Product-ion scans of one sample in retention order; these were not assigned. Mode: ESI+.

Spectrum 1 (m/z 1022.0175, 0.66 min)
mz,intensity
135.004,251
292.083,174
355.875,197
358.147,221
366.965,138
379.391,215
441.849,155
482.814,161
522.052,233
641.745,221
655.048,161
733.652,197
743.686,174
790.983,221
817.510,144
834.579,257
867.533,227
870.754,263
873.958,245
943.989,999
944.184,168
944.954,443

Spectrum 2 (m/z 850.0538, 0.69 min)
mz,intensity
168.108,185
299.924,166
328.926,223
338.880,156
391.913,166
431.944,180
466.868,156
471.001,161
477.690,156
487.804,256
493.027,161
494.801,241
494.840,151
522.002,151
531.044,180
570.701,151
607.978,170
656.001,156
675.992,185
807.999,999
808.978,336
809.999,166

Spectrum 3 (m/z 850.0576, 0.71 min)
mz,intensity
175.978,207
210.918,166
245.730,175
266.931,166
299.921,175
319.927,175
323.234,270
360.936,162
413.491,149
417.824,279
482.002,162
510.620,216
544.949,158
574.664,189
593.742,189
655.960,162
675.982,410
696.013,207
808.005,999
809.002,446
809.099,175
810.006,171

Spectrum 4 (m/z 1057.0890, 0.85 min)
mz,intensity
133.974,336
136.074,999
137.065,306
139.053,367
258.326,459
272.895,316
386.475,459
453.975,479
481.901,336
530.760,336
571.781,459
778.833,357
789.690,377
791.156,459
814.667,387
820.523,408
872.011,428
922.057,520
943.978,816
945.009,357
978.009,336
1011.963,306

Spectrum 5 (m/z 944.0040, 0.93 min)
mz,intensity
135.002,247
267.992,200
424.486,247
448.838,158
452.002,363
461.730,142
497.767,126
501.223,163
538.828,137
579.138,158
580.629,195
646.757,210
666.585,147
689.993,205
705.073,137
728.652,163
774.695,152
800.601,179
850.988,189
895.536,205
933.644,210
944.008,999

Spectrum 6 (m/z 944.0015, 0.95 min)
mz,intensity
135.013,850
207.036,893
325.204,404
341.920,723
373.786,765
390.047,298
545.952,510
626.694,446
643.082,701
657.939,723
665.722,680
727.240,531
730.636,765
759.964,999
769.995,956
834.924,850
852.713,595
887.993,744
903.971,765
920.900,298
937.773,446
937.883,446

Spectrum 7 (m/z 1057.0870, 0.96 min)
mz,intensity
114.103,250
133.984,336
177.011,336
267.116,327
468.909,181
486.710,344
660.658,344
775.061,233
792.097,284
808.668,215
844.567,215
921.975,207
930.237,224
930.874,198
943.990,999
944.069,362
944.685,207
944.942,465
945.040,301
975.935,310
977.982,319
993.949,250

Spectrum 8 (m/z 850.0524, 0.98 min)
mz,intensity
173.185,244
221.953,276
227.004,165
229.213,345
256.965,191
257.971,191
309.961,170
380.900,165
411.951,213
451.930,191
484.811,154
523.982,218
543.963,244
563.981,229
564.977,175
583.967,181
593.025,170
593.970,170
684.681,234
693.081,154
808.009,999
809.013,218

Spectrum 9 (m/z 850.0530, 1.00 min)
mz,intensity
172.003,152
194.001,103
227.928,128
258.966,135
308.995,106
339.952,181
348.993,110
460.995,124
481.967,198
534.807,135
563.965,191
593.034,163
655.961,156
656.996,156
675.986,283
686.975,117
731.513,124
806.892,106
808.000,999
808.993,99
809.066,177
810.006,166

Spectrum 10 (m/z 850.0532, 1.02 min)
mz,intensity
155.009,250
173.998,194
199.992,236
212.917,199
235.056,287
245.945,301
290.002,213
299.924,296
382.810,180
413.102,222
471.965,199
544.697,227
563.970,199
565.942,213
584.982,204
615.948,190
675.985,426
710.426,194
790.004,217
808.003,999
808.077,264
809.011,314

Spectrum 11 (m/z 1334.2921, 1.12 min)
mz,intensity
107.973,292
301.129,369
351.108,338
379.023,353
392.851,323
400.012,223
412.394,277
413.262,999
413.333,400
414.270,615
415.273,230
416.259,369
417.210,292
441.284,230
450.733,230
652.906,269
761.754,292
790.334,261
851.894,215
865.869,207
922.031,284
1068.667,254

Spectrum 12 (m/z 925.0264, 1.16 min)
mz,intensity
321.930,54
453.956,55
565.959,111
677.971,121
789.990,110
790.990,40
922.011,999
923.017,368

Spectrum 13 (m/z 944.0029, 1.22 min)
mz,intensity
150.964,825
209.953,934
356.890,999
437.913,586
438.950,651
442.489,803
526.769,651
545.966,782
558.990,890
566.899,630
609.971,695
666.796,673
712.598,673
748.731,630
762.424,673
771.768,716
780.862,782
787.561,586
791.039,673
887.584,782
903.128,825
928.053,630

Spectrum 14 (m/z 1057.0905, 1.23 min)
mz,intensity
136.071,999
137.077,164
190.875,211
375.215,164
385.255,164
413.280,206
480.046,160
581.080,155
641.836,197
732.601,136
790.026,136
790.065,150
796.338,178
884.013,131
910.644,155
922.060,131
924.873,127
943.993,450
944.703,164
944.993,324
946.010,155
961.978,150

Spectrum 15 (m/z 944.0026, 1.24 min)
mz,intensity
101.006,224
132.958,358
427.776,194
434.894,291
438.875,201
449.829,306
507.507,388
553.718,246
582.683,209
599.697,239
648.108,216
676.772,291
737.765,142
745.733,231
764.783,231
780.522,246
782.826,216
789.981,261
817.891,164
902.045,119
903.564,201
944.004,999

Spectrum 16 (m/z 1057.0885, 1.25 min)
mz,intensity
136.076,542
304.866,213
395.855,218
567.757,128
597.166,112
623.782,144
628.713,149
657.975,138
743.843,154
800.257,276
800.651,133
810.656,112
839.104,128
878.063,244
880.028,144
943.438,165
943.480,74
943.996,999
944.083,159
944.952,213
944.991,144
945.982,85

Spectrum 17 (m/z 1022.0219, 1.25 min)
mz,intensity
104.003,169
365.129,76
524.807,175
544.474,207
611.786,142
644.799,268
705.269,142
714.714,131
758.692,240
887.448,191
894.333,71
923.517,76
943.905,186
943.991,999
944.440,197
944.994,284
945.450,82
946.160,65
949.628,44
1002.910,131
1003.976,136

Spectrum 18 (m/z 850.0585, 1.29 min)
mz,intensity
111.979,154
133.986,230
230.931,230
267.019,171
300.970,207
344.945,225
421.203,213
451.938,177
523.941,219
538.796,177
543.964,148
563.977,171
568.853,189
641.811,219
675.957,207
676.003,160
702.433,195
746.342,183
791.000,189
808.003,999
808.085,284
808.988,378

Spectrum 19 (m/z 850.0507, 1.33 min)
mz,intensity
158.963,400
172.089,430
185.955,500
290.911,330
299.928,340
327.934,420
372.840,380
447.835,320
522.820,360
528.904,320
532.829,380
543.959,380
563.972,609
567.150,360
567.710,320
629.052,370
649.624,430
663.844,390
701.668,460
759.711,330
807.992,999
809.998,370

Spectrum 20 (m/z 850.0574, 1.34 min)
mz,intensity
212.934,184
247.928,269
258.956,276
336.320,283
348.974,390
430.844,333
440.010,198
523.954,248
525.965,213
543.959,312
562.001,227
564.953,269
583.981,312
584.963,369
589.559,234
655.976,312
676.002,184
693.982,177
728.797,255
807.997,999
809.001,404
809.986,191

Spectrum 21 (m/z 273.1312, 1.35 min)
mz,intensity
58.953,168
96.132,305
106.067,579
107.075,715
116.044,347
126.122,442
133.080,558
134.079,610
159.071,579
167.072,421
198.927,589
213.065,999
214.077,400
226.156,484
244.116,116
248.922,463
251.134,389

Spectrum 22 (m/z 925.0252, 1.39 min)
mz,intensity
321.933,45
545.959,59
565.966,45
677.976,88
789.992,126
790.998,42
922.010,999
923.011,391

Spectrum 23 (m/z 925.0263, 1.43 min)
mz,intensity
565.963,72
677.976,100
789.998,199
922.010,999
923.011,390

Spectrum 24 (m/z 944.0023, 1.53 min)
mz,intensity
301.146,653
387.415,960
426.954,576
451.477,883
460.820,710
485.109,864
499.999,749
558.741,845
582.789,595
590.793,768
594.087,557
635.971,672
673.107,749
693.385,845
700.320,691
749.925,922
776.103,749
789.926,595
828.668,595
900.672,672
902.052,999
926.660,691

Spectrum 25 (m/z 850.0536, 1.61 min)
mz,intensity
135.006,201
153.987,387
175.988,225
177.004,250
177.982,225
319.933,215
339.941,240
389.926,206
401.295,230
413.256,206
433.903,230
461.012,250
490.472,215
543.978,260
639.791,279
655.950,211
655.987,215
675.984,299
695.974,211
808.002,999
808.998,289
809.979,220

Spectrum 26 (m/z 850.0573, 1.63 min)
mz,intensity
174.043,284
245.939,224
285.192,186
317.817,191
429.965,207
431.961,180
453.967,202
481.827,169
543.964,224
556.062,202
558.952,197
584.981,235
630.287,213
655.991,175
675.820,180
675.965,207
676.000,273
807.544,180
807.871,169
808.002,999
809.014,344
810.001,197

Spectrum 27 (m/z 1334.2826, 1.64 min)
mz,intensity
170.100,221
243.908,87
301.137,335
320.955,275
327.664,221
331.907,221
393.688,329
412.859,194
413.266,999
414.272,409
414.908,101
415.289,235
417.991,60
430.287,275
437.226,248
725.770,255
797.698,174
936.494,228
936.689,329
942.265,261
956.917,188
1061.606,134

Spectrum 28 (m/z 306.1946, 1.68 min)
mz,intensity
81.931,276
95.054,246
104.107,373
105.112,313
125.063,276
127.045,320
131.069,246
133.078,291
151.143,350
230.916,97
234.953,365
236.915,283
244.888,224
247.724,261
248.150,999
249.152,447
249.312,157
263.906,276
269.872,477
296.834,224
306.192,52

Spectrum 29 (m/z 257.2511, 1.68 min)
mz,intensity
99.977,112
117.058,377
133.080,999
157.002,367
165.903,245
187.078,367
240.026,438

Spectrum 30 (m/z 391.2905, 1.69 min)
mz,intensity
102.972,314
108.129,296
149.023,999
150.027,256
194.944,203
203.081,46
295.868,163
309.154,168
311.178,128

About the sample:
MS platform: maXis
Run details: extract: methanol; run type: standard; dose: 10 µM
Study: NIH Pharmacologically Active Library
Repository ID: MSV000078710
